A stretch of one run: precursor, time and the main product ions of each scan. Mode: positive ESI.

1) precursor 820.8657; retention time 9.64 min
91.0184 3
99.1181 7
101.1360 4
117.1350 7
157.1797 9
175.1980 9
206.2217 8
215.2352 6
233.2672 9
235.2491 6
262.2897 5
264.2866 4
264.7853 5
337.2362 4
373.2308 3
438.9464 4
797.8561 8
798.3636 6
800.7546 6
816.8461 5
816.9103 7
817.3718 5
817.4152 5
817.8765 8
817.9271 4
818.3853 25
818.8956 31
820.8657 100

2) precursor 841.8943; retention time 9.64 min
99.1183 6
101.1039 4
101.1305 7
117.1356 7
157.1837 4
273.2933 4
337.2369 4
371.3816 6
380.8869 4
383.7427 4
409.4211 6
438.4605 6
467.4792 5
505.5215 4
525.5598 6
545.5842 4
564.5996 5
680.8739 6
737.7888 8
757.8123 4
784.1317 4
795.8521 8
837.8958 7
838.9258 7
839.2585 5
839.9133 11
840.2485 28
841.9029 100

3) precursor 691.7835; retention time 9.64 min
93.1038 10
101.1096 24
117.1389 14
119.1361 9
184.1722 8
189.2393 6
195.1773 7
201.2377 10
321.3794 7
339.3993 11
377.3897 7
391.4458 6
411.4036 7
414.4620 52
415.4658 16
504.1912 8
525.5049 13
577.5510 7
615.7103 8
647.6259 8
648.6248 12
687.7821 16
688.7581 14
688.8017 21
689.3964 7
689.7061 24
689.7836 32
691.7856 100

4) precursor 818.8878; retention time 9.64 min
81.0615 17
101.1079 17
115.1166 11
117.1341 26
157.1792 18
175.1964 17
206.2195 11
215.2469 23
233.2710 14
264.2816 10
291.3200 11
337.2376 23
383.7439 11
445.4408 10
739.7971 10
758.8098 21
797.8470 21
798.3616 10
799.8696 13
814.8632 23
815.1256 14
815.3433 63
815.8643 100
816.3694 82
816.8023 13
816.8801 43
817.3846 31
818.8981 58

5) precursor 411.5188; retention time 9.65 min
76.0670 57
81.0999 41
83.1154 66
95.1215 44
97.1025 53
99.1042 33
107.1233 56
120.1330 29
121.1495 100
125.0539 41
133.1168 32
135.1694 70
157.1597 53
161.1574 74
161.1973 41
163.1760 44
169.1657 37
171.1791 30
175.1716 66
177.1947 51
189.2019 29
201.2021 49
220.1041 32
244.2740 39
269.2558 57
294.8223 32
338.1596 41
409.4818 30

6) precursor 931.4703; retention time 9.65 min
87.0760 21
99.1178 7
117.1347 14
175.2023 7
233.2645 7
244.2583 6
331.3404 7
389.4001 12
447.4645 22
505.5290 14
563.5928 23
564.5938 6
621.6573 21
622.6583 8
679.7219 23
680.7225 7
737.7819 21
738.7786 10
795.8491 15
796.8499 8
853.9033 14
907.9532 8
911.9781 9
927.5540 6
928.5065 19
928.9984 23
929.5201 100
931.4761 82

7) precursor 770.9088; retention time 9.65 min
81.1006 8
87.0763 16
117.1344 8
127.0856 8
175.2005 9
195.7849 8
200.1941 8
225.7726 8
261.2503 10
380.4329 8
487.4918 10
560.7593 20
561.7573 9
572.7585 47
573.7651 18
574.7687 24
590.7755 88
591.7792 31
592.7913 9
752.7629 9
752.8869 100
753.8908 60
754.8941 23
767.5496 8
767.8251 11
767.8770 20
768.8304 9
768.8937 16

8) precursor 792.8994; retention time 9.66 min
99.1194 1
101.1015 3
117.1359 1
148.9858 1
157.1807 2
176.2047 1
223.1735 1
338.2372 2
377.4669 1
444.1300 2
482.4945 2
525.5364 2
555.6020 1
563.5973 1
622.7228 1
623.7002 3
624.7088 2
625.6922 1
626.6569 2
747.7925 3
782.7275 2
788.4916 1
789.6312 1
789.8234 2
789.8574 3
790.8860 3
791.1787 2
792.8955 100

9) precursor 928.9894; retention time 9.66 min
87.0755 44
99.1167 47
115.1184 27
117.1349 44
157.1826 26
175.1987 55
233.2631 26
331.3296 26
389.4060 39
447.4633 68
505.5319 52
563.5911 85
621.6566 87
622.6615 38
679.7183 100
680.7151 27
737.7758 73
738.7874 44
795.8434 83
853.9062 44
907.9589 26
908.4762 34
908.9628 28
911.9671 42
921.5162 25
926.0342 31
927.0370 39
929.0023 90

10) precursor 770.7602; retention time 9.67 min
101.1131 3
175.1677 4
233.2687 5
245.2756 5
250.2995 9
251.3030 3
262.3029 100
263.3086 21
280.3185 21
328.3853 11
329.3864 3
475.3622 3
560.6443 5
572.6516 24
573.6611 7
574.6646 8
575.6603 4
590.6620 60
591.6656 23
592.6840 3
608.6824 5
752.7464 75
753.7522 41
754.7542 9
755.7525 3
767.7173 5
768.7253 3
770.7542 4

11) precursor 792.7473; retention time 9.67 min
87.0600 1
101.0904 4
157.1503 1
175.0739 1
177.1188 1
203.0915 1
203.1667 1
250.1895 1
287.7428 1
337.1682 1
344.9884 1
444.5150 2
479.3884 1
482.3997 2
530.4479 1
606.6082 1
623.6064 1
630.6790 1
748.6406 2
754.7861 1
763.0503 1
764.1357 1
769.6772 1
770.2122 1
788.7180 1
789.6994 3
790.7133 2
792.7478 100

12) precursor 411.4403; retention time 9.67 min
81.0822 5
83.1011 7
93.0851 4
97.0816 9
101.0914 5
109.0859 14
109.1226 4
131.1133 4
151.1769 4
157.1310 7
159.1529 4
161.1264 4
173.1649 5
175.1418 5
177.1538 4
177.1687 4
199.1883 4
203.1814 5
230.2050 4
232.1999 4
235.1133 4
267.1213 4
275.3206 6
315.3154 4
321.3188 4
356.4243 4
358.4229 6
411.4389 100

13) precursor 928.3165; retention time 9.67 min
87.0596 55
99.0970 23
117.1122 25
157.1501 14
175.1664 21
313.2554 17
331.2763 14
389.3234 31
447.3778 35
505.4323 38
563.4846 43
564.4890 14
621.5367 50
679.5865 41
680.5876 14
737.6469 42
738.6487 19
795.7032 46
796.6924 17
853.7561 48
854.7615 16
907.7905 41
908.2794 47
908.7941 15
911.8050 29
925.8376 28
926.3443 13
928.3218 100

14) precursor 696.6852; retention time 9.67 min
87.0601 13
117.1098 9
135.1395 10
161.1602 8
171.0014 8
175.1850 14
185.1702 8
189.1654 10
205.1741 8
215.1887 9
229.2047 10
244.2224 8
255.2146 10
257.2401 8
291.2802 9
321.3162 15
325.2786 8
339.3294 33
396.3719 9
414.3203 8
414.3797 100
415.3826 29
561.4655 8
579.5591 9
693.6074 16
693.6853 14
694.7023 11
696.6836 37

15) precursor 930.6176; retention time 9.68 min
81.0313 3
87.0431 15
117.0907 5
175.1299 4
203.1274 4
233.1747 3
389.2473 5
447.2943 5
505.3339 5
563.3785 5
564.3804 3
621.4250 6
679.4568 7
737.4991 10
738.5075 3
795.5495 6
853.5800 5
907.6174 7
908.1176 8
908.6093 3
911.6257 5
920.6545 3
921.6596 3
926.6769 6
927.6668 6
928.1384 25
928.6474 38
930.6208 100

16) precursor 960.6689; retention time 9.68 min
81.0288 3
87.0427 3
99.0788 3
115.0728 3
117.0895 5
175.1316 2
244.1622 2
389.2501 2
447.2945 5
621.4254 4
679.4572 3
737.5047 2
792.5995 12
793.6063 9
795.5422 4
796.5438 3
853.5892 3
931.6380 3
932.1436 3
952.9140 2
956.3381 2
956.6879 4
957.1729 7
957.6744 7
958.1853 15
958.6843 16
959.1337 3
960.6639 100

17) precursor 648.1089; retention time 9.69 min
108.0868 3
115.0722 5
117.0924 14
176.1339 3
177.1200 4
186.1252 6
215.1455 4
267.1842 5
337.0471 4
337.1050 84
338.1054 14
361.2450 4
387.2245 3
389.2482 4
409.2690 6
447.2932 3
554.8809 4
621.4223 4
645.4867 4
646.1160 4
646.4330 7
646.5000 3
648.1099 100

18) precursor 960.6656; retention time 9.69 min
81.0299 2
87.0453 2
117.0902 2
233.1742 2
273.1845 1
337.1001 2
389.2555 2
429.2789 2
448.2922 1
505.3303 2
621.4195 3
679.4694 2
737.5055 2
738.5140 2
739.5095 1
792.5971 6
795.5442 2
911.6179 2
950.7052 1
956.2062 2
956.3597 3
956.6996 2
957.1773 5
957.6776 5
958.0003 3
958.1915 20
958.6843 21
960.6655 100

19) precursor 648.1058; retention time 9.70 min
81.0295 4
101.0684 3
175.1308 4
186.1236 8
215.1436 5
247.8271 5
286.8594 3
325.2169 4
331.7335 3
337.1041 87
338.1075 12
344.8951 3
447.2946 5
448.3045 3
505.3228 3
525.8466 3
563.3693 3
619.4072 3
621.4268 6
629.7645 3
641.3770 3
644.4203 4
645.4894 3
645.5501 3
645.7947 5
646.4556 8
648.1063 100

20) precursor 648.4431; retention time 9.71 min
81.0301 3
99.0781 6
117.0886 6
175.1314 5
186.1224 4
215.1525 3
233.1736 4
244.1663 3
247.8320 3
248.1694 2
267.1796 7
302.2054 2
305.8758 3
306.2080 2
325.2196 5
337.0410 3
337.1036 73
338.1075 8
389.2411 2
409.2646 5
447.2938 4
496.8326 3
505.3388 3
608.4164 2
621.4089 3
646.4506 9
646.7785 4
648.4426 100

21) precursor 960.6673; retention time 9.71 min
99.0799 2
117.0903 3
175.1332 2
186.1235 1
331.2034 1
337.1049 1
447.2978 2
505.3397 2
563.3727 3
621.4146 5
679.4619 5
680.4516 1
737.5026 5
795.5481 3
853.5786 2
853.6040 2
854.5990 1
872.5900 1
911.6292 1
912.6379 1
956.6673 1
957.1932 2
957.6853 3
958.0170 1
958.1886 11
958.3206 1
958.6884 14
960.6654 100

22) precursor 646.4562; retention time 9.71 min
99.0794 21
117.0898 58
118.0925 17
175.1316 19
186.1216 19
215.1474 22
244.1697 13
247.8318 17
267.1801 23
305.8762 14
306.2119 16
325.2180 14
329.1907 15
331.2119 13
337.1064 100
380.2429 15
380.7467 13
389.2471 15
438.2884 12
496.3424 25
563.3784 15
608.4272 31
621.4207 16
643.4645 16
644.5029 14

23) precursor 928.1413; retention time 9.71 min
87.0435 43
99.0790 10
115.0764 7
117.0901 15
145.0819 8
233.1752 12
371.2354 7
389.2502 12
447.2900 7
475.3016 7
505.3333 10
563.3735 13
622.4167 9
661.4545 7
679.4642 16
680.4691 9
737.4970 9
795.5538 11
853.5878 8
881.5850 10
907.6169 42
908.1152 27
908.6223 16
909.1160 10
924.0121 7
925.6660 20
926.1671 19
928.1449 100

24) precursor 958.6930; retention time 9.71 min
87.0425 18
99.0787 13
117.0901 18
175.1335 21
233.1708 14
337.1078 14
389.2538 15
447.2859 16
563.3721 24
564.3809 13
621.4169 17
622.4145 13
679.4510 25
735.4886 15
737.4973 33
738.5022 16
795.5468 23
796.5463 16
853.5908 27
854.5975 18
911.6262 13
955.6646 13
955.7015 20
956.2164 20
956.6511 15
956.6959 14
957.1804 28
958.6881 100

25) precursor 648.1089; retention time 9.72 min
115.0767 2
117.0913 5
175.1297 3
233.1748 3
248.1662 2
267.1801 2
302.2089 4
305.8713 3
331.2049 2
337.1062 42
338.1092 2
351.2241 3
363.9140 3
380.2446 2
389.2464 2
409.2656 4
438.2829 2
447.2961 2
467.3079 3
505.3376 3
608.4196 5
621.4099 2
622.4210 3
645.4919 3
645.7965 2
646.1160 2
646.4597 5
648.1093 100

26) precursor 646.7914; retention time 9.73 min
81.0295 13
99.0800 21
101.0961 12
117.0900 28
157.1188 15
175.1340 25
186.1218 15
215.1443 17
233.1747 20
247.8317 15
248.1631 11
267.1749 17
273.1898 13
286.8636 12
325.2181 13
331.2250 19
337.1053 100
380.2512 13
389.2520 24
438.7923 12
447.2971 35
505.3337 15
563.3725 23
583.3928 11
608.4215 25
621.4135 18
640.7831 11
641.4484 11

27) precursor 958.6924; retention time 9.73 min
87.0430 14
99.0776 6
101.0936 7
117.0895 19
177.1203 6
186.1255 8
389.2554 13
390.2654 7
447.2910 16
505.3344 12
563.3763 15
621.4177 19
679.4581 19
680.4709 10
735.4938 6
737.5011 29
738.5089 8
793.5319 6
795.5412 22
796.5359 10
797.5613 8
853.5806 22
911.6092 9
955.7190 12
956.2032 11
956.7194 9
958.6895 100

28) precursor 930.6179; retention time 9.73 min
87.0428 16
117.0902 5
203.1264 2
291.2149 2
359.2047 2
417.2458 2
533.3208 2
563.3860 3
591.3735 2
621.4166 3
679.4632 2
680.4626 2
707.4616 3
737.5027 2
795.5546 2
881.5864 2
884.6218 2
907.6174 9
908.1209 9
908.6231 3
909.1274 2
926.1626 2
926.6821 2
927.6899 2
928.1450 20
928.2188 2
928.6432 22
930.6216 100

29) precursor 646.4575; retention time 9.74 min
81.0297 37
87.0433 25
99.0791 32
117.0895 44
175.1339 52
186.1240 56
215.1477 29
233.1750 33
247.8301 34
267.1791 28
286.8564 27
305.8727 36
306.2156 19
313.2023 19
325.2201 18
331.2350 18
337.1057 100
380.2418 19
389.2536 34
438.2860 22
447.2918 29
496.3308 23
505.3317 23
608.4246 20
621.4207 21
641.4484 19
646.4572 32

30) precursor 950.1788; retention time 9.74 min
99.0793 20
101.0969 21
117.0904 58
157.1024 15
157.1222 18
175.1322 39
215.1449 17
233.1761 21
244.1660 24
273.1838 28
302.2055 19
313.2008 12
389.2639 16
447.2899 17
503.3190 12
505.3469 12
563.3787 31
621.4241 19
679.4601 23
737.5068 23
738.5067 12
795.5452 20
853.5823 14
945.6440 39
946.1477 100
946.6518 70
947.1524 32
947.6484 18

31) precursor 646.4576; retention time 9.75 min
81.0308 34
99.0792 42
117.0905 79
157.1207 25
175.1364 28
186.1242 49
215.1425 29
233.1770 22
244.1653 26
247.8332 30
248.1636 22
267.1771 40
273.1853 37
305.8759 33
325.2206 24
337.1061 100
389.2531 30
409.2685 26
438.2878 44
438.7924 28
447.2939 51
505.3359 25
525.3546 22
554.3683 29
563.3705 35
621.4171 47
641.1130 28
646.4510 41

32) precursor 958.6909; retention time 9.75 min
99.0809 8
117.0920 16
175.1306 10
186.1230 10
233.1745 7
331.2069 7
389.2536 14
447.2926 21
503.3227 9
505.3316 20
563.3775 16
564.3842 10
621.4206 23
622.4168 10
679.4604 23
737.5015 21
738.5108 12
793.5258 7
795.5422 19
796.5518 9
853.5882 16
854.5923 12
911.6302 16
955.7081 8
956.2190 10
956.7084 9
957.1853 10
958.6910 100

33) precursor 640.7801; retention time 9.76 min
81.0292 39
117.0906 100
175.1335 65
186.1242 40
215.1438 37
233.1746 52
244.1652 54
247.8308 71
267.1793 57
273.1866 40
302.2077 43
305.8736 29
325.1951 31
380.2485 41
389.2532 33
409.2694 34
438.2899 47
447.2939 57
496.3293 31
505.3298 45
525.3530 43
621.4233 44
637.4320 32
637.6786 28
638.0950 72
638.4301 96
638.7675 44
639.0952 26

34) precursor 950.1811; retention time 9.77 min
81.0290 20
87.0430 13
99.0792 16
101.0941 14
115.0736 13
117.0902 47
157.1198 14
175.1334 32
215.1474 17
233.1765 26
273.1877 29
302.7155 13
389.2549 19
447.2961 21
505.3435 21
563.3766 26
621.4163 16
679.4672 24
737.5010 27
738.5034 12
795.5510 25
853.5861 20
911.6346 15
945.6437 33
946.1471 100
946.6457 68
947.1429 28
947.6389 12

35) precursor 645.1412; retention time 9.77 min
81.0304 70
99.0805 48
101.0957 41
117.0912 76
175.1332 42
186.1237 67
215.1470 46
233.1742 44
244.1647 39
247.8278 35
267.1786 99
305.8755 42
313.1974 39
325.2206 54
380.2470 65
389.2541 96
409.2679 50
409.7730 34
438.2917 37
447.2902 100
467.3123 54
505.3404 85
506.3397 36
554.3751 34
563.3722 64
564.3703 37
621.4177 96
622.4222 36

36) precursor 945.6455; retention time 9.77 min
81.0303 8
87.0426 13
99.0789 17
101.0942 12
117.0903 24
157.1209 9
175.1330 11
186.1248 8
233.1745 26
244.1660 13
273.1893 16
302.2067 19
389.2637 10
447.2956 12
505.3368 13
563.3751 16
621.4201 16
679.4562 13
680.4656 7
737.5021 12
795.5403 26
853.5850 15
854.5873 11
911.6262 10
922.6436 8
943.1857 13
943.6716 21
945.6488 100

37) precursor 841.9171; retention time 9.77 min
81.0308 4
87.0427 6
175.1301 5
233.1735 5
337.1019 3
371.2417 3
389.2534 3
447.2973 4
467.3138 5
467.8158 4
496.3270 4
505.3257 3
525.3536 5
554.3669 4
563.3739 4
583.4160 3
621.4185 5
679.4553 6
680.4716 3
737.4811 3
783.5424 4
795.5471 6
838.2755 4
839.5795 4
839.9341 17
840.1840 4
840.2634 20
841.9197 100

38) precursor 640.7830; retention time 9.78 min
81.0306 36
99.0794 46
101.0955 30
117.0907 100
157.1223 35
175.1326 41
186.1232 28
215.1459 39
233.1763 45
244.1653 45
247.8288 70
267.1796 40
273.1873 48
331.2171 29
389.2500 58
409.2685 45
438.2906 40
447.2908 48
467.3180 33
496.3306 58
505.3321 28
563.3754 33
621.4247 26
637.1888 31
637.4433 25
638.0993 58
638.4270 88
638.7668 25

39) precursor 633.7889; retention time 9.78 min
81.0304 38
87.0426 66
99.0797 24
108.0862 81
117.0904 100
137.1089 32
157.1230 38
166.1257 32
175.1324 59
186.1261 20
195.1502 22
195.8070 28
206.1409 41
215.1486 60
233.1750 67
244.1688 25
254.1784 19
273.1833 23
291.2185 20
319.1917 92
320.1940 26
389.2556 26
447.2873 38
448.2990 19
505.3378 37
563.3832 19
631.4121 28
631.4897 82

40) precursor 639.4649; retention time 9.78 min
81.0307 64
87.0426 27
101.0967 30
115.0746 65
117.0886 100
175.1313 45
186.1261 36
215.1454 45
244.1663 28
247.8311 52
267.1782 50
305.8741 28
313.1991 47
325.2150 33
331.2136 40
337.1037 50
380.2512 45
389.2537 56
409.2664 39
438.2928 62
447.2909 80
467.3066 27
496.3359 27
505.3293 39
563.3799 45
621.4193 31
636.9326 36
637.1875 50

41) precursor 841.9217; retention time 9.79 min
87.0428 7
99.0793 3
117.0914 6
286.8604 3
389.2488 4
438.2808 3
447.2912 3
448.3079 2
467.8119 3
496.3367 5
496.8357 4
505.3314 4
525.3530 6
525.8650 3
583.3951 3
621.4210 3
641.4326 3
679.4671 4
737.4946 6
756.9976 3
757.5293 3
795.5388 4
796.5488 3
838.6210 3
839.6093 5
839.9353 11
840.2651 15
841.9194 100

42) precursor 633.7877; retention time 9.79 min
81.0307 18
87.0424 27
99.0805 51
101.0939 16
108.0845 40
117.0899 62
137.1057 31
157.1069 19
157.1203 20
166.1275 51
175.1327 56
186.1222 16
195.1497 13
195.8031 14
215.1470 31
224.1682 17
233.1767 32
244.1654 17
273.1851 16
302.2111 24
319.1903 67
320.1906 20
331.2184 13
389.2525 20
447.2930 17
505.3382 28
631.4066 19
631.4850 100

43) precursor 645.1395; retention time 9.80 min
81.0294 52
99.0796 51
101.0943 31
117.0908 70
157.1232 30
175.1321 45
186.1251 55
244.1679 42
247.8312 78
267.1781 45
273.1904 28
302.2108 29
305.8722 56
306.2069 37
313.1997 29
380.2465 30
389.2512 81
409.2669 58
438.2870 53
438.7870 30
447.2948 100
448.2938 41
467.3126 48
496.3301 36
505.3390 66
506.3361 38
563.3769 73
621.4194 80

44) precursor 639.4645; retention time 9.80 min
81.0305 73
99.0786 51
117.0909 88
175.1334 43
186.1233 85
215.1463 44
244.1655 41
247.8293 100
248.1665 37
267.1769 89
273.1892 55
305.8702 54
337.1020 61
351.2242 45
371.2470 43
380.2466 60
389.2504 87
409.2660 94
438.2906 74
447.2933 88
467.3100 49
496.3289 43
496.8292 37
505.3354 93
563.3790 63
621.4195 61
637.2073 44
637.4412 37

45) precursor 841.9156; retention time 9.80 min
87.0447 4
99.0789 5
117.0902 7
142.9403 3
175.1332 5
186.1259 4
233.1752 4
273.1851 4
380.2468 4
409.2629 5
438.2909 4
505.3339 5
525.3543 3
525.8672 4
554.3727 4
583.9019 5
641.4402 3
641.9416 5
679.4567 6
699.4784 3
737.5062 5
795.5452 7
834.9301 5
839.2873 3
839.5899 3
839.9348 18
840.2634 30
841.9175 100

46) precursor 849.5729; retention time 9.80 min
87.0428 12
99.0790 11
101.0734 6
117.0922 6
137.1131 5
157.1207 9
233.1725 6
355.0666 5
365.1300 11
429.2811 6
563.3700 7
678.5264 5
719.2963 9
737.4983 7
795.5403 5
808.0076 10
826.5161 5
826.5819 8
827.0592 6
845.0692 11
845.5946 15
846.0970 9
846.5884 8
846.8949 8
847.0930 22
847.2112 6
847.5970 33
849.5808 100

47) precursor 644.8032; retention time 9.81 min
81.0299 50
99.0784 37
101.0958 38
117.0904 84
175.1325 62
186.1232 66
215.1468 59
233.1755 43
244.1672 48
247.8301 89
248.1641 35
267.1785 77
273.1885 60
305.8727 48
306.2065 35
325.2178 51
371.2404 32
389.2520 100
409.2688 49
409.7694 34
438.2895 63
438.7940 42
447.2936 85
467.3098 58
467.8107 32
505.3346 59
563.3785 46
621.4180 83

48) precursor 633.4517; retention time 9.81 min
81.0306 21
87.0422 36
99.0793 34
108.0836 18
115.0727 35
117.0903 48
137.1056 60
157.1208 22
166.1269 18
175.1285 24
186.1221 26
195.1477 29
195.8029 30
215.1499 28
233.1768 36
254.1844 22
273.1869 18
319.1870 100
320.1922 29
389.2558 36
447.2925 28
505.3350 17
545.3783 13
563.3795 37
621.4132 19
631.4076 34
631.4879 87
631.5499 15

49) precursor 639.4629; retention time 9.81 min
81.0298 35
87.0428 29
99.0793 43
117.0900 100
175.1306 49
186.1253 44
215.1483 36
247.8310 51
248.1646 31
267.1757 63
273.1859 33
291.2179 23
331.2112 28
371.2402 22
380.2456 35
389.2515 56
409.2707 38
438.2885 39
438.7916 27
447.2947 82
467.3139 33
467.8103 26
496.3313 31
505.3369 34
525.3500 30
563.3817 41
621.4161 28
637.1877 41

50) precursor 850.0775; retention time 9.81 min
87.0427 4
99.0795 4
101.0698 4
157.1215 7
164.9224 4
215.1638 3
229.1544 4
387.2331 4
504.3200 5
519.6564 4
551.3644 3
576.9828 3
595.3960 5
678.5057 3
679.5351 8
738.5026 4
826.5645 9
827.0654 11
845.5883 6
846.0734 4
846.5784 12
846.8387 4
847.1028 13
847.2418 8
847.5982 20
848.0445 6
848.1088 18
850.0762 100

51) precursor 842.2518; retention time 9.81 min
99.0795 8
101.0940 3
115.0777 3
117.0899 4
157.1225 8
175.1316 4
215.1425 3
233.1759 3
305.8788 4
313.2027 4
438.2850 8
448.2888 5
467.3063 3
496.3212 4
525.3513 7
525.8466 5
583.3931 3
583.8978 6
641.4318 4
642.4358 4
679.4586 4
737.4957 4
795.5480 5
838.9467 4
839.9313 9
840.2642 26
840.6014 17
842.2512 100

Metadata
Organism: Homo sapiens
Mass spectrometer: maXis
Sample: material: feces
Title: Danone fermentation study
Tags: fecal, fermentation, fermented foods
